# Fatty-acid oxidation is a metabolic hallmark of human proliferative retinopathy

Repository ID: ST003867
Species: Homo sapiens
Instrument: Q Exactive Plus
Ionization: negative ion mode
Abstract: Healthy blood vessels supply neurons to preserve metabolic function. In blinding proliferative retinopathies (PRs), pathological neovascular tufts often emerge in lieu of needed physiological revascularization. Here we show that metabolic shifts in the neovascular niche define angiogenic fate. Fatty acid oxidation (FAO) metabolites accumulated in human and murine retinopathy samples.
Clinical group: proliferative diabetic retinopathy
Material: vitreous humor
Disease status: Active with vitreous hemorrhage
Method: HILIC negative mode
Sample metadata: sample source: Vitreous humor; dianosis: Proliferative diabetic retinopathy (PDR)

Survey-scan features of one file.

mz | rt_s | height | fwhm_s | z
243.062 | 131 | 3.7e7 | 10 | -
137.036 | 131 | 2.0e6 | 7 | -
71.014 | 132 | 1.9e6 | 3 | -
94.981 | 134 | 2.5e6 | 1 | -
89.024 | 136 | 3.0e6 | 3 | -
94.981 | 138 | 3.1e6 | 7 | -
108.996 | 138 | 4.7e6 | 17 | -
200.989 | 138 | 2.0e6 | 43 | 1
94.981 | 142 | 3.2e6 | 1 | -
94.981 | 142 | 3.1e6 | 1 | -
89.024 | 144 | 2.5e6 | 3 | -
89.024 | 147 | 2.2e6 | 2 | -
88.040 | 148 | 2.7e6 | 2 | -
212.089 | 148 | 1.9e6 | 1 | -
130.087 | 148 | 7.0e7 | 7 | 1
146.082 | 148 | 6.0e6 | 7 | -
180.060 | 148 | 2.3e6 | 11 | -
161.046 | 148 | 1.9e6 | 8 | 1
212.089 | 149 | 2.1e6 | 3 | -
310.151 | 149 | 3.5e6 | 7 | -
179.056 | 150 | 3.6e7 | 11 | -
239.077 | 150 | 1.2e7 | 11 | 1
108.996 | 150 | 4.4e6 | 5 | -
88.040 | 150 | 3.6e6 | 3 | -
94.981 | 150 | 3.2e6 | 5 | -
89.024 | 150 | 2.1e6 | 4 | -
108.996 | 151 | 3.9e6 | 2 | -
130.062 | 153 | 2.0e6 | 9 | -
88.040 | 153 | 4.5e6 | 3 | -
94.981 | 154 | 3.2e6 | 4 | -
89.024 | 154 | 2.1e6 | 2 | -
108.996 | 154 | 4.5e6 | 9 | -
89.024 | 156 | 2.0e6 | 3 | -
172.958 | 158 | 1.5e7 | 37 | -
186.974 | 158 | 9.7e6 | 41 | -
154.947 | 158 | 3.7e6 | 38 | -
94.981 | 160 | 3.1e6 | 2 | -
89.024 | 160 | 1.9e6 | 2 | -
117.075 | 161 | 2.2e6 | 1 | -
108.996 | 162 | 3.2e6 | 2 | -
94.981 | 162 | 2.9e6 | 3 | -
197.068 | 163 | 1.6e7 | 7 | 1
116.072 | 163 | 7.0e7 | 6 | 1
117.075 | 164 | 3.9e6 | 5 | 1
198.075 | 164 | 3.1e6 | 7 | 1
108.996 | 165 | 3.0e6 | 1 | -
94.981 | 165 | 2.8e6 | 8 | -
108.996 | 166 | 2.8e6 | 2 | -
89.024 | 167 | 2.0e6 | 9 | -
108.996 | 168 | 2.9e6 | 1 | -
176.043 | 168 | 2.0e6 | 51 | 1
175.043 | 169 | 4.1e7 | 51 | 1
142.020 | 169 | 2.5e6 | 2 | -
207.070 | 170 | 1.5e7 | 102 | -
108.996 | 170 | 2.6e6 | 6 | 1
141.017 | 172 | 8.4e7 | 4 | -
248.973 | 172 | 1.1e7 | 181 | -
114.056 | 172 | 7.9e6 | 7 | 1
193.054 | 172 | 7.3e6 | 52 | -
196.059 | 174 | 1.9e6 | 8 | -
141.017 | 175 | 1.3e8 | 3 | -
127.001 | 175 | 3.4e6 | 5 | -
127.051 | 175 | 1.9e6 | 2 | -
127.051 | 177 | 2.1e6 | 4 | 1
99.006 | 177 | 1.9e6 | 4 | -
99.006 | 178 | 2.0e6 | 1 | -
113.022 | 180 | 2.7e6 | 3 | -
148.044 | 180 | 9.0e6 | 5 | 1
230.047 | 180 | 4.9e6 | 5 | 1
88.040 | 182 | 2.4e6 | 1 | -
88.040 | 183 | 3.9e6 | 1 | -
141.011 | 184 | 2.1e6 | 7 | -
165.075 | 184 | 2.0e6 | 5 | -
99.006 | 185 | 2.9e6 | 6 | -
164.072 | 185 | 2.0e7 | 6 | -
246.075 | 185 | 7.1e6 | 6 | -
194.989 | 185 | 7.0e6 | 4 | 1
112.986 | 185 | 3.8e7 | 4 | 1
101.002 | 185 | 2.6e6 | 4 | -
248.960 | 185 | 2.4e6 | 3 | 1
88.040 | 185 | 9.9e6 | 2 | -
88.040 | 186 | 1.2e7 | 1 | -
170.044 | 187 | 1.1e7 | 7 | 1
113.022 | 187 | 2.2e6 | 1 | -
141.011 | 187 | 2.1e6 | 5 | -
283.264 | 188 | 9.3e6 | 5 | 1
88.040 | 188 | 1.3e7 | 3 | -
187.007 | 188 | 6.2e7 | 4 | 1
141.011 | 190 | 2.7e6 | 7 | -
172.991 | 191 | 7.6e7 | 4 | 1
255.233 | 191 | 1.0e7 | 6 | 1
337.236 | 192 | 2.0e6 | 6 | 1
141.011 | 193 | 2.9e6 | 4 | 1
263.012 | 194 | 2.6e6 | 54 | -
227.202 | 194 | 2.7e6 | 6 | -
141.012 | 196 | 3.0e6 | 7 | -
173.987 | 196 | 2.1e6 | 4 | 1
203.083 | 197 | 2.8e6 | 5 | -
99.006 | 197 | 2.2e6 | 3 | -
129.056 | 199 | 3.4e6 | 2 | 1
161.987 | 199 | 1.5e7 | 5 | -
633.038 | 199 | 3.1e6 | 20 | -
129.056 | 200 | 3.1e6 | 3 | -
99.006 | 201 | 2.1e6 | 1 | -
113.022 | 201 | 2.4e6 | 1 | -
345.016 | 202 | 4.0e6 | 31 | -
141.017 | 202 | 4.0e8 | 30 | 1
223.020 | 202 | 3.4e7 | 48 | 1
142.020 | 202 | 1.8e7 | 56 | 1
306.027 | 202 | 3.3e6 | 46 | -
551.032 | 203 | 5.9e6 | 20 | -
141.023 | 204 | 3.3e6 | 51 | -
427.019 | 205 | 2.5e6 | 29 | 1
145.062 | 205 | 1.9e6 | 1 | -
305.023 | 205 | 3.6e7 | 47 | -
387.026 | 205 | 2.4e7 | 25 | 1
469.030 | 205 | 1.2e7 | 24 | 1
99.006 | 205 | 2.1e6 | 4 | -
127.001 | 206 | 6.5e6 | 42 | -
141.012 | 207 | 3.3e6 | 7 | -
118.051 | 207 | 2.8e6 | 2 | -
133.051 | 208 | 1.9e6 | 2 | 1
127.051 | 209 | 2.7e6 | 2 | -
141.012 | 209 | 2.7e6 | 5 | -
133.051 | 209 | 2.3e6 | 2 | -
145.062 | 210 | 5.5e7 | 6 | 1
230.013 | 210 | 3.1e7 | 9 | 1
227.065 | 210 | 2.5e7 | 6 | 1
200.054 | 210 | 5.8e6 | 6 | -
309.068 | 210 | 5.5e6 | 6 | 1
391.071 | 210 | 3.8e6 | 6 | 1
127.051 | 210 | 3.8e6 | 4 | -
473.074 | 210 | 2.3e6 | 6 | 1
118.051 | 211 | 8.4e6 | 6 | 1
117.056 | 211 | 3.3e6 | 2 | -
146.065 | 212 | 2.7e6 | 3 | -
117.056 | 213 | 4.6e6 | 1 | -
141.012 | 214 | 2.6e6 | 5 | -
115.040 | 214 | 2.6e6 | 9 | -
113.023 | 214 | 2.2e6 | 1 | -
124.007 | 214 | 4.0e6 | 2 | 1
141.024 | 215 | 1.9e6 | 10 | -
117.056 | 215 | 5.1e6 | 2 | 1
118.051 | 215 | 3.0e6 | 2 | -
124.007 | 216 | 4.6e6 | 3 | -
99.006 | 216 | 2.5e6 | 12 | 1
133.051 | 216 | 2.3e6 | 6 | -
113.022 | 216 | 3.2e6 | 3 | -
141.017 | 216 | 3.7e8 | 26 | -
180.067 | 216 | 7.3e6 | 5 | 1
117.056 | 216 | 5.2e6 | 3 | -
262.070 | 216 | 2.4e6 | 4 | 1
133.051 | 217 | 3.9e6 | 2 | -
181.010 | 217 | 2.2e6 | 59 | -
103.040 | 218 | 5.5e6 | 3 | -
126.905 | 218 | 2.2e6 | 4 | -
103.040 | 219 | 5.9e6 | 2 | -
133.051 | 219 | 4.5e6 | 1 | -
113.022 | 219 | 2.9e6 | 7 | -
133.051 | 221 | 5.4e6 | 6 | 1
141.012 | 221 | 2.7e6 | 7 | -
103.040 | 221 | 7.6e6 | 2 | -
124.991 | 222 | 1.9e6 | 3 | -
185.043 | 222 | 3.0e6 | 15 | 1
103.040 | 223 | 8.4e6 | 6 | 1
113.022 | 224 | 2.6e6 | 5 | -
133.051 | 225 | 3.7e6 | 3 | -
124.991 | 225 | 1.8e6 | 4 | -
141.012 | 226 | 2.6e6 | 8 | -
173.104 | 226 | 4.7e6 | 9 | -
255.107 | 226 | 2.1e6 | 8 | 1
285.101 | 227 | 2.7e6 | 68 | -
131.046 | 227 | 1.8e6 | 4 | -
89.024 | 228 | 3.1e6 | 2 | -
511.328 | 229 | 2.3e6 | 19 | -
103.040 | 229 | 5.9e6 | 3 | -
113.022 | 229 | 2.4e6 | 7 | -
89.024 | 230 | 1.9e7 | 2 | -
104.035 | 230 | 3.8e6 | 1 | -
263.104 | 230 | 3.3e6 | 5 | 1
141.012 | 230 | 2.4e6 | 8 | -
236.065 | 230 | 2.0e6 | 5 | 1
154.062 | 230 | 9.8e6 | 5 | -
407.281 | 231 | 2.4e6 | 33 | -
99.006 | 231 | 2.3e6 | 3 | -
141.012 | 231 | 2.2e6 | 9 | -
89.024 | 231 | 3.1e7 | 2 | -
186.038 | 232 | 5.4e6 | 4 | 1
80.917 | 232 | 2.8e6 | 4 | -
104.035 | 233 | 8.0e6 | 4 | 1
78.919 | 233 | 2.4e6 | 4 | -
116.972 | 233 | 2.0e6 | 1 | -
216.049 | 234 | 2.0e6 | 5 | 1
118.970 | 234 | 2.0e6 | 2 | -
89.024 | 235 | 1.5e8 | 1 | -
171.028 | 235 | 3.8e7 | 7 | 1
253.031 | 235 | 2.8e6 | 5 | -
335.034 | 235 | 2.2e6 | 5 | -
215.054 | 235 | 1.8e6 | 2 | 1
541.338 | 235 | 2.8e6 | 2 | 1
315.112 | 235 | 2.1e6 | 2 | -
201.038 | 236 | 8.9e7 | 2 | 1
89.024 | 236 | 3.2e8 | 2 | 1
142.020 | 236 | 7.0e6 | 3 | -
301.096 | 236 | 4.3e6 | 2 | 1
116.973 | 236 | 1.0e7 | 7 | 1
119.035 | 236 | 3.8e6 | 3 | -
144.067 | 236 | 2.2e6 | 2 | -
133.051 | 237 | 2.3e6 | 3 | -
146.983 | 237 | 1.6e7 | 5 | 1
160.062 | 237 | 1.4e7 | 2 | 1
218.103 | 237 | 1.7e7 | 3 | 1
90.028 | 237 | 1.4e7 | 3 | -
151.007 | 237 | 1.1e7 | 2 | 1
178.051 | 237 | 3.8e6 | 3 | 1
116.035 | 237 | 2.8e6 | 4 | 1
134.895 | 237 | 1.8e6 | 2 | -
89.024 | 238 | 4.2e8 | 4 | 1
189.041 | 238 | 1.6e7 | 4 | 1
90.028 | 238 | 1.4e7 | 4 | -
187.042 | 238 | 1.4e7 | 3 | 1
186.046 | 238 | 3.3e6 | 3 | -
212.002 | 238 | 2.3e6 | 6 | -
82.030 | 239 | 2.6e6 | 2 | -
92.928 | 239 | 3.7e7 | 2 | -
268.801 | 239 | 3.0e6 | 13 | -
270.798 | 239 | 2.0e6 | 13 | -
96.922 | 239 | 5.7e6 | 2 | -
146.046 | 239 | 2.5e6 | 2 | -
266.804 | 239 | 2.0e6 | 13 | -
293.034 | 240 | 4.1e7 | 2 | 1
222.012 | 240 | 3.9e6 | 2 | -
118.970 | 240 | 2.8e6 | 1 | -
221.012 | 240 | 1.1e8 | 3 | 1
128.035 | 240 | 2.9e7 | 4 | 1
126.020 | 240 | 1.5e7 | 4 | 1
144.030 | 240 | 1.3e7 | 4 | 1
150.887 | 240 | 4.7e6 | 12 | -
195.033 | 240 | 3.7e6 | 4 | -
313.005 | 240 | 2.3e6 | 3 | 1
210.842 | 240 | 1.9e6 | 12 | -
235.028 | 240 | 1.8e6 | 2 | 1
92.928 | 240 | 5.1e7 | 2 | -
298.990 | 240 | 3.0e7 | 3 | 1
96.922 | 240 | 6.4e6 | 1 | -
118.970 | 240 | 2.3e6 | 2 | -
263.023 | 241 | 3.6e6 | 2 | 1
226.969 | 241 | 5.0e6 | 4 | -
304.946 | 241 | 4.2e6 | 4 | -
94.925 | 241 | 4.1e7 | 4 | -
90.028 | 241 | 3.7e6 | 3 | -
148.991 | 241 | 3.6e6 | 3 | 1
364.913 | 241 | 1.9e6 | 4 | 1
96.922 | 242 | 7.6e6 | 2 | -
152.884 | 242 | 4.4e6 | 12 | -
94.925 | 242 | 4.1e7 | 2 | -
92.928 | 242 | 5.9e7 | 3 | -
89.024 | 243 | 3.2e7 | 1 | -
96.922 | 243 | 7.3e6 | 3 | -
149.046 | 244 | 3.7e6 | 7 | -
144.030 | 244 | 2.3e6 | 2 | -
172.958 | 245 | 5.3e6 | 7 | -
232.925 | 245 | 2.9e6 | 8 | -
146.046 | 246 | 1.1e7 | 7 | 1
142.020 | 246 | 1.9e6 | 2 | -
261.057 | 247 | 2.8e6 | 16 | 1
208.935 | 248 | 2.2e7 | 10 | 1
247.041 | 248 | 2.1e7 | 13 | 1
209.934 | 248 | 2.2e6 | 9 | 1
119.035 | 248 | 8.5e6 | 4 | 1
286.912 | 248 | 2.6e6 | 8 | -
216.099 | 248 | 2.2e6 | 4 | 1
92.928 | 249 | 2.0e7 | 2 | -
179.056 | 250 | 5.4e6 | 3 | 1
89.024 | 250 | 1.6e7 | 2 | -
211.028 | 250 | 3.1e6 | 2 | 1
89.024 | 251 | 1.7e7 | 1 | -
116.973 | 251 | 1.1e7 | 7 | 1
129.019 | 251 | 5.2e6 | 3 | -
191.020 | 251 | 3.3e6 | 3 | 1
232.925 | 251 | 2.2e6 | 1 | -
246.008 | 251 | 1.5e7 | 3 | 1
172.958 | 251 | 5.7e6 | 1 | -
186.974 | 251 | 3.6e6 | 2 | -
89.024 | 252 | 1.8e7 | 1 | -
89.024 | 252 | 1.1e7 | 1 | -
129.019 | 252 | 2.4e6 | 3 | -
116.973 | 254 | 2.7e6 | 2 | -
141.017 | 255 | 2.0e8 | 34 | 1
223.020 | 255 | 1.1e7 | 21 | 1
305.023 | 255 | 8.0e6 | 16 | -
387.027 | 255 | 3.3e6 | 14 | 1
113.022 | 255 | 2.1e6 | 2 | -
149.046 | 255 | 3.1e6 | 2 | -
127.001 | 255 | 4.8e6 | 23 | 1
99.006 | 255 | 2.3e6 | 3 | -
149.046 | 257 | 3.9e6 | 4 | 1
135.030 | 260 | 3.2e7 | 4 | 1
99.006 | 260 | 2.1e6 | 3 | -
407.281 | 261 | 2.9e6 | 30 | 1
511.328 | 262 | 3.1e6 | 30 | -
89.024 | 263 | 5.8e6 | 3 | -
99.006 | 264 | 1.9e6 | 6 | -
179.056 | 264 | 5.7e6 | 7 | 1
149.046 | 265 | 2.7e6 | 3 | 1
135.030 | 266 | 3.8e7 | 6 | 1
89.024 | 268 | 5.0e6 | 2 | -
131.083 | 269 | 2.3e6 | 3 | -
89.024 | 269 | 5.6e6 | 2 | -
145.098 | 270 | 6.0e6 | 9 | 1
131.083 | 271 | 2.3e6 | 3 | 1
165.040 | 272 | 1.8e7 | 6 | 1
94.981 | 273 | 1.9e6 | 3 | -
94.981 | 274 | 2.3e6 | 1 | -
89.024 | 275 | 5.2e6 | 5 | -
175.043 | 275 | 5.0e7 | 29 | 1
195.051 | 275 | 2.9e7 | 7 | 1
326.088 | 275 | 2.8e7 | 5 | 1
207.070 | 275 | 1.9e7 | 33 | -
193.054 | 275 | 1.1e7 | 32 | -
348.070 | 275 | 6.3e6 | 5 | 1
433.297 | 275 | 2.6e6 | 31 | -
176.043 | 275 | 2.6e6 | 30 | -
271.085 | 276 | 2.1e6 | 30 | -
89.024 | 278 | 4.6e6 | 1 | -
285.101 | 279 | 3.1e6 | 32 | -
142.020 | 279 | 5.1e6 | 6 | -
217.003 | 280 | 2.3e6 | 501 | -
89.024 | 282 | 4.7e6 | 1 | -
127.001 | 283 | 2.3e6 | 2 | -
89.024 | 284 | 5.3e6 | 2 | -
145.014 | 284 | 4.1e6 | 4 | -
154.947 | 284 | 2.8e6 | 11 | -
115.004 | 284 | 3.3e6 | 2 | -
94.981 | 284 | 3.4e6 | 4 | -
175.025 | 285 | 8.0e7 | 2 | 1
96.976 | 285 | 5.7e6 | 2 | -
87.009 | 285 | 2.0e6 | 2 | -
89.024 | 285 | 4.3e6 | 2 | -
98.972 | 286 | 4.8e6 | 2 | -
99.006 | 286 | 3.0e6 | 2 | -
176.949 | 286 | 1.9e6 | 3 | -
173.009 | 287 | 6.6e6 | 3 | 1
87.009 | 287 | 2.1e6 | 3 | -
94.981 | 287 | 2.9e6 | 6 | -
142.020 | 288 | 4.4e6 | 5 | -
89.024 | 289 | 3.9e6 | 3 | -
99.006 | 289 | 1.9e6 | 4 | -
87.009 | 290 | 2.0e6 | 2 | -
141.017 | 290 | 1.0e8 | 28 | 1
127.001 | 290 | 2.3e6 | 6 | -
285.101 | 291 | 2.7e6 | 19 | -
142.020 | 292 | 4.2e6 | 3 | -
87.009 | 293 | 2.8e6 | 3 | -
115.004 | 294 | 1.1e7 | 13 | 1
87.009 | 294 | 3.2e6 | 1 | -
175.025 | 294 | 1.8e8 | 13 | 1
142.020 | 294 | 4.1e6 | 13 | -
87.009 | 295 | 3.0e6 | 1 | -
87.009 | 296 | 3.2e6 | 1 | 1
127.001 | 296 | 1.9e6 | 3 | -
89.024 | 298 | 3.7e6 | 1 | -
94.981 | 298 | 3.0e6 | 4 | -
186.974 | 300 | 7.4e6 | 24 | -
89.024 | 300 | 4.3e6 | 2 | -
94.981 | 300 | 3.4e6 | 2 | -
99.006 | 300 | 1.8e6 | 2 | -
127.001 | 300 | 1.8e6 | 5 | 1
89.024 | 301 | 4.5e6 | 1 | -
89.024 | 302 | 4.1e6 | 6 | -
175.043 | 303 | 3.7e7 | 8 | -
193.036 | 303 | 1.3e7 | 5 | 1
99.006 | 303 | 1.9e6 | 4 | -
87.009 | 303 | 2.4e6 | 3 | -
98.972 | 306 | 2.1e6 | 3 | -
142.020 | 307 | 2.9e6 | 32 | -
174.954 | 308 | 5.7e6 | 14 | -
173.009 | 308 | 8.8e6 | 12 | 1
89.024 | 308 | 3.9e6 | 4 | -
98.972 | 308 | 3.7e6 | 2 | -
87.009 | 308 | 2.3e6 | 4 | -
98.972 | 309 | 3.8e6 | 1 | -
87.009 | 310 | 2.1e6 | 2 | -
176.949 | 311 | 2.6e6 | 9 | -
96.976 | 311 | 6.1e6 | 17 | -
98.972 | 311 | 5.5e6 | 3 | -
87.009 | 312 | 2.0e6 | 4 | -
168.024 | 315 | 3.7e6 | 8 | 1
167.021 | 317 | 6.3e7 | 8 | -
98.972 | 317 | 2.9e6 | 3 | -
197.032 | 317 | 2.3e6 | 7 | 1
89.024 | 320 | 3.0e6 | 6 | -
175.043 | 321 | 2.3e7 | 8 | -
87.009 | 321 | 2.1e6 | 7 | -
87.009 | 322 | 2.1e6 | 1 | -
89.024 | 322 | 2.8e6 | 2 | -
94.981 | 323 | 4.9e6 | 24 | -
87.009 | 325 | 2.1e6 | 12 | 1
89.024 | 326 | 2.6e6 | 2 | -
94.981 | 326 | 5.0e6 | 8 | -
